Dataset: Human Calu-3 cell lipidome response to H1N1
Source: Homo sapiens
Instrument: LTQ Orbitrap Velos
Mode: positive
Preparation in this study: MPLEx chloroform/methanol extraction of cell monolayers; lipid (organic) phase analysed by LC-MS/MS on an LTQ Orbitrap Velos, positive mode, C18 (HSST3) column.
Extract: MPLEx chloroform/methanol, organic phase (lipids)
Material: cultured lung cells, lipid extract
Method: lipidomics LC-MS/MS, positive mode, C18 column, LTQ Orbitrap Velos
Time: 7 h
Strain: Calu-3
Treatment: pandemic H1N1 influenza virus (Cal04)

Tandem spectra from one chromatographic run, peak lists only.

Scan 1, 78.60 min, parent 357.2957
99.0326; 69
114.9672; 173
132.9809; 200
153.0688; 40
181.0629; 43
183.1770; 41
201.2250; 53
209.1024; 135
213.1440; 39
227.2048; 171
231.1393; 46
239.2209; 49
245.1632; 999
255.1304; 70
259.1919; 60
267.0161; 118
267.9953; 195
268.9572; 839
269.9629; 40
283.1648; 114
284.2466; 44
285.2311; 70
287.1750; 86
294.3194; 43
297.0996; 450
298.0051; 82
299.0619; 114
301.2232; 48
311.2189; 209
312.2517; 69
315.2015; 118
325.2596; 50
329.1548; 86
339.1381; 810
340.1775; 337
341.0067; 84

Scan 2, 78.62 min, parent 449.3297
139.0948; 28
142.1860; 43
151.0361; 22
153.1120; 38
168.9831; 27
177.1478; 29
179.0481; 75
223.2243; 27
289.1553; 56
290.2025; 89
291.2076; 72
297.1602; 36
305.3597; 29
309.3597; 27
311.2561; 58
318.1134; 25
323.3357; 22
332.2263; 31
345.0100; 45
355.9471; 37
357.1310; 27
371.1429; 82
378.2285; 29
389.1228; 331
390.1964; 170
391.0701; 392
392.3114; 31
393.2724; 34
397.6652; 32
405.0207; 116
406.0153; 150
428.8062; 32
431.5113; 999
432.7960; 172
441.1321; 92
449.3341; 569

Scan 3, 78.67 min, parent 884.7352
184.0379; 999
186.1115; 27
600.3574; 21
615.6022; 24
683.8103; 20
701.7831; 22
824.5144; 63
825.9564; 35
840.0603; 29
849.6178; 21
865.9198; 32
867.2258; 99
867.9882; 40

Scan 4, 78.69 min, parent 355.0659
103.0741; 136
266.9957; 162
268.9746; 46
285.0061; 999
339.0342; 31
355.0655; 944

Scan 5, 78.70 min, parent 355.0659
103.1377; 112
175.0963; 128
266.9848; 999
268.0144; 27
285.0456; 40
295.2037; 62
297.2222; 40
299.2237; 39
336.3246; 58
337.3297; 213
338.2920; 59
339.1345; 46

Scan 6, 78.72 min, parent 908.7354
183.9905; 366
185.1970; 22
341.2406; 37
356.2114; 24
416.4475; 28
429.1957; 47
554.4225; 32
579.5937; 23
584.5397; 33
603.7695; 47
607.7859; 108
620.4720; 20
629.8113; 21
635.7326; 69
652.4199; 40
712.5676; 27
719.9237; 25
723.3859; 39
725.7581; 93
726.3679; 24
768.5337; 26
809.7532; 36
815.4401; 28
823.6222; 81
826.7711; 39
848.6792; 291
849.7595; 999
850.6732; 91
864.3029; 33
874.3517; 34
876.5144; 35
879.4319; 34
890.4633; 154
891.4679; 97
899.1785; 20
900.0243; 47

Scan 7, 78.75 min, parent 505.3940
123.1159; 32
143.0254; 28
179.0098; 77
195.1266; 47
221.1689; 52
225.1930; 29
265.2452; 34
266.1855; 43
311.2611; 33
345.3567; 28
361.1974; 32
385.1743; 47
409.1904; 54
417.3176; 36
441.0489; 27
445.0783; 301
446.1520; 204
447.3164; 302
452.7483; 69
455.8753; 38
457.8622; 35
460.2661; 35
461.3036; 62
462.2766; 62
463.4137; 66
464.0771; 38
469.2693; 61
472.9265; 53
475.3619; 75
477.6765; 69
487.3956; 999
488.3037; 330
489.2623; 90
491.7187; 34
496.6564; 325
497.4073; 92

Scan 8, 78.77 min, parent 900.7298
184.0049; 999
185.0141; 52
492.5535; 55
493.3606; 59
504.3575; 112
520.5684; 134
524.5472; 53
546.5419; 88
599.3302; 70
601.4579; 326
602.3379; 108
603.6077; 275
621.6193; 69
629.6442; 40
636.6814; 115
711.7456; 51
717.7692; 57
729.8057; 50
786.6361; 40
815.9019; 113
816.8678; 48
838.8324; 39
840.1313; 99
841.7043; 783
842.8120; 91
855.0057; 44
856.1814; 50
857.8052; 62
859.1816; 82
865.1458; 82
865.9065; 46
878.6770; 61
879.3281; 105
882.4915; 363
883.8428; 550
891.3214; 42

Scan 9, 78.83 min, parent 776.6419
184.0097; 999
184.9184; 59
185.9354; 20
385.3723; 25
390.3319; 35
392.4642; 34
406.0100; 26
467.4293; 22
518.5084; 21
535.4785; 23
548.5191; 30
563.0608; 31
591.4370; 36
632.1500; 26
636.0154; 24
662.5215; 27
688.8107; 36
690.6287; 29
696.2313; 21
702.5367; 29
716.5671; 49
720.9518; 21
733.7394; 52
758.8197; 176
759.7847; 49

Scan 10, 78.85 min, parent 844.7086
184.0273; 999
185.2341; 20
365.6976; 25
462.3683; 35
464.4292; 85
486.7661; 23
490.3922; 83
499.3453; 20
520.4893; 23
577.7917; 21
599.5252; 23
636.1158; 27
672.3840; 28
698.7274; 43
703.8010; 41
713.0398; 30
720.8369; 121
750.1869; 30
756.2186; 22
758.8519; 26
759.9431; 34
766.4014; 24
781.6448; 32
784.6003; 28
785.6113; 401
786.3101; 22
801.2042; 29
812.7649; 33
815.6279; 20
816.9911; 30
826.7137; 266
827.6857; 41
840.7178; 25

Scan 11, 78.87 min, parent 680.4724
297.2982; 83
307.1209; 55
309.6990; 61
361.2464; 66
423.4486; 69
430.1151; 79
480.4603; 76
510.6875; 53
521.5159; 103
537.4647; 102
548.4081; 54
552.4913; 96
568.4492; 143
573.9767; 65
584.4835; 84
591.5912; 67
592.4595; 76
600.0617; 61
608.5411; 86
616.2524; 110
617.3876; 85
620.2294; 522
621.2417; 216
622.0969; 283
623.7867; 121
624.5021; 546
632.9888; 100
634.8821; 62
638.1292; 230
639.1654; 200
642.0535; 53
645.5516; 135
662.1647; 999
662.8837; 745
663.5538; 924
670.9819; 71

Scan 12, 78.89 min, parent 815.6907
183.9550; 427
269.1872; 27
383.2632; 23
447.6989; 22
453.3843; 33
465.3134; 17
487.4186; 29
490.3961; 39
520.4811; 16
537.7914; 30
538.4138; 21
559.4718; 55
572.6416; 25
576.4734; 17
577.7150; 39
585.5927; 28
601.3607; 26
623.5040; 18
627.6215; 22
629.5607; 23
655.8362; 25
664.4801; 22
673.1371; 15
674.6027; 39
703.4058; 26
742.3076; 31
756.5414; 70
757.5245; 55
758.8694; 42
771.6526; 21
772.5504; 46
775.9523; 31
797.7720; 171
798.7283; 111
807.1365; 35
815.6794; 999

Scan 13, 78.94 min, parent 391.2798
71.0747; 63
113.0888; 287
148.9837; 886
166.9865; 187
260.1149; 22
261.1284; 166
279.1056; 999
331.0966; 33
373.2768; 94

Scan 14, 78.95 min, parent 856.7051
183.9931; 999
184.8493; 20
616.5305; 36
673.7000; 22
797.7111; 34
798.9213; 21
838.7720; 46
839.7965; 21

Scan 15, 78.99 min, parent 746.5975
183.9798; 999
547.3417; 85
605.5372; 239
686.1440; 27
688.3575; 27
703.6189; 35
728.6654; 50
729.6633; 69

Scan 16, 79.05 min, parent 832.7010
184.0182; 999
185.0179; 130
186.0626; 30
267.0496; 27
355.1439; 31
596.4147; 21
714.8540; 24
772.6891; 48
773.7454; 56
789.3513; 33
814.6134; 71
815.5792; 67

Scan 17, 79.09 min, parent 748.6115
183.9789; 999
185.0563; 93
364.3357; 104
385.3280; 57
563.5771; 23
688.3248; 22
690.1345; 28
705.5045; 26
730.5229; 85
731.4509; 48
732.4490; 26

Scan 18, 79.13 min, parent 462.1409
91.9580; 45
100.1109; 57
109.9748; 46
120.9796; 66
123.0776; 59
123.1146; 74
135.1814; 50
136.9990; 289
138.9904; 73
149.0218; 71
162.0063; 577
163.0016; 173
178.0249; 523
179.0327; 371
190.7800; 52
205.9648; 85
206.9679; 59
222.9730; 378
223.9747; 999
224.9749; 166
241.0441; 58
308.8145; 69
318.3271; 61
341.0115; 105
359.0249; 171
460.1838; 150

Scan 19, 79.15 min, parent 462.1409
141.0067; 43
161.9691; 26
178.0909; 87
179.0187; 59
183.0327; 27
187.0110; 31
247.3075; 26
322.1650; 38
324.3734; 30
326.2359; 39
334.1583; 52
352.8834; 25
360.7832; 24
362.6970; 25
369.2659; 42
375.9612; 26
377.1958; 121
379.3619; 29
398.1054; 35
401.3644; 70
402.2455; 263
403.2554; 68
404.0234; 111
408.2401; 24
418.2007; 43
419.3301; 43
420.1330; 34
421.2048; 41
425.3597; 67
426.1558; 44
444.5261; 719
445.2378; 999
446.9614; 46
453.4204; 78
459.4402; 55
460.2929; 26

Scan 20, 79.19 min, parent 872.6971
183.9955; 999
184.9412; 35
309.1898; 33
464.5475; 94
485.4536; 23
490.4608; 31
492.4696; 88
494.6909; 25
504.4259; 31
539.1826; 23
562.6003; 27
565.6391; 29
573.7471; 23
575.5927; 48
582.2809; 29
599.5471; 24
600.5590; 23
608.5070; 21
657.7346; 21
676.7413; 25
687.7639; 67
700.0112; 29
702.1819; 25
731.9255; 28
769.5636; 24
794.3364; 23
812.5613; 92
813.7081; 113
845.3693; 27
854.6139; 131
855.7125; 256
863.1434; 26
864.1747; 101

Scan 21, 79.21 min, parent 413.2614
111.0396; 32
157.0761; 34
171.0159; 40
181.0663; 25
188.9023; 53
223.1518; 78
237.1255; 31
247.1987; 45
253.1098; 27
255.1944; 122
269.2551; 128
281.1128; 55
293.2198; 39
296.2701; 27
299.2040; 29
301.1153; 999
307.3552; 32
313.2920; 40
317.0364; 52
319.3080; 27
325.1885; 56
339.2324; 62
352.1883; 41
353.1489; 342
354.0991; 27
355.0866; 245
367.3391; 94
370.9969; 239
377.3261; 35
379.3982; 26
381.1941; 25
384.2631; 28
385.2259; 25
394.6625; 124
395.3350; 488
404.3755; 30

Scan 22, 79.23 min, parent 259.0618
90.1019; 44
95.0950; 31
114.9400; 33
121.0911; 42
133.1628; 61
145.1002; 29
156.9156; 36
158.0372; 55
158.9753; 29
172.2087; 61
175.1212; 207
177.1731; 132
184.1138; 26
187.2071; 33
189.0990; 75
196.1243; 48
197.1756; 70
199.1773; 649
200.1381; 233
201.1671; 233
202.0899; 26
203.1857; 168
209.0878; 43
212.2469; 40
214.2316; 40
215.2050; 77
217.1420; 649
223.1956; 82
227.1506; 75
229.1944; 34
230.1699; 174
231.2009; 178
241.2062; 999
242.2244; 232

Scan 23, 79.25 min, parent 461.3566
85.1087; 64
123.0461; 47
141.1261; 104
149.0060; 45
155.1373; 152
179.0979; 52
193.1299; 72
197.1458; 56
208.0818; 42
235.1992; 107
279.9714; 42
289.1472; 349
303.3109; 236
307.2605; 223
321.2596; 83
327.2293; 62
347.3463; 56
356.2392; 44
365.1334; 60
373.3373; 56
375.0170; 65
376.1619; 56
385.0017; 108
389.3800; 44
398.0907; 49
401.0469; 702
401.9026; 88
403.2088; 858
404.3091; 94
405.2235; 156
417.2278; 113
425.3732; 159
429.3333; 150
443.3098; 999
444.3378; 248
459.2916; 82

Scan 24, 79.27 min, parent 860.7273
183.9528; 999
185.0414; 308
186.0011; 82
273.3355; 26
286.2317; 35
397.3561; 41
432.2730; 23
461.7208; 31
479.4714; 26
577.6171; 23
589.7327; 49
604.3616; 66
606.1782; 35
646.2822; 31
673.5471; 29
675.6414; 51
677.6554; 33
694.8735; 42
719.8322; 37
730.4071; 27
732.3920; 33
736.7523; 29
748.6978; 37
750.9414; 29
773.5159; 35
775.4199; 28
783.2087; 26
800.5122; 165
801.7533; 72
812.5264; 31
818.3877; 91
819.9678; 28
828.5012; 45
841.5105; 40
842.7068; 199
843.5981; 254

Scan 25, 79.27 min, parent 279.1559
93.0691; 76
95.0842; 336
97.0635; 80
97.1000; 98
107.0842; 167
109.0997; 230
119.0838; 116
121.0995; 161
123.0788; 199
123.1152; 122
133.0990; 88
135.1151; 234
137.0946; 156
149.0212; 999
149.1298; 119
161.1299; 129
163.1107; 96
182.9896; 132
191.1014; 85
201.0431; 395
205.9704; 306
206.9716; 268
207.9709; 249
218.9048; 185
219.0375; 447
221.0031; 77
222.9722; 252
223.9743; 93
224.9756; 93
235.9997; 81
237.0000; 218
243.2065; 78
261.0551; 91
261.1588; 232
261.2156; 140

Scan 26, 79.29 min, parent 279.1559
117.1125; 47
130.0385; 80
149.1890; 27
151.1469; 37
161.2073; 76
163.1391; 92
167.0491; 187
171.1949; 62
175.2005; 53
191.1321; 54
194.9845; 32
201.0290; 48
203.1972; 53
205.0756; 563
209.2086; 41
219.1277; 391
220.0681; 75
221.0726; 207
223.0959; 216
233.2928; 112
235.0746; 31
237.1327; 97
243.1677; 122
252.2632; 79
261.2106; 999
262.0623; 184
272.9901; 26

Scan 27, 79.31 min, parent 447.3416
141.1048; 441
149.0820; 42
289.0700; 999
307.0636; 292
307.7148; 46
367.0099; 22
385.1447; 26
387.1650; 58
389.0367; 40
391.2393; 35
403.2351; 20
405.2405; 50
411.4862; 31
429.3634; 200
430.3354; 65
431.2200; 82

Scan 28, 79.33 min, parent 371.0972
106.0851; 30
111.0429; 32
129.0529; 30
133.0844; 24
149.0427; 81
151.0395; 23
195.0334; 130
266.9956; 176
268.9741; 53
281.0469; 52
285.0059; 999
299.0575; 58
301.0557; 25
339.0347; 23
355.0651; 607

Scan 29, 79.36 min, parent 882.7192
183.9970; 999
185.0263; 46
478.3715; 37
504.4301; 54
508.4175; 34
521.7883; 34
560.6584; 27
599.4210; 38
600.5278; 58
608.8729; 25
616.5122; 193
625.6216; 28
626.5114; 48
645.5471; 22
698.9753; 23
699.8738; 58
770.8076; 42
795.6461; 25
797.7412; 90
807.6421; 25
822.7809; 178
823.7335; 926
838.5320; 67
850.8871; 35
864.7231; 150
865.6803; 49
867.1072; 26
874.8977; 51

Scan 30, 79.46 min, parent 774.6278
184.0117; 999
185.0582; 29
630.4777; 29
714.4493; 29
716.6222; 20
731.5037; 137
756.7482; 78
757.6940; 32
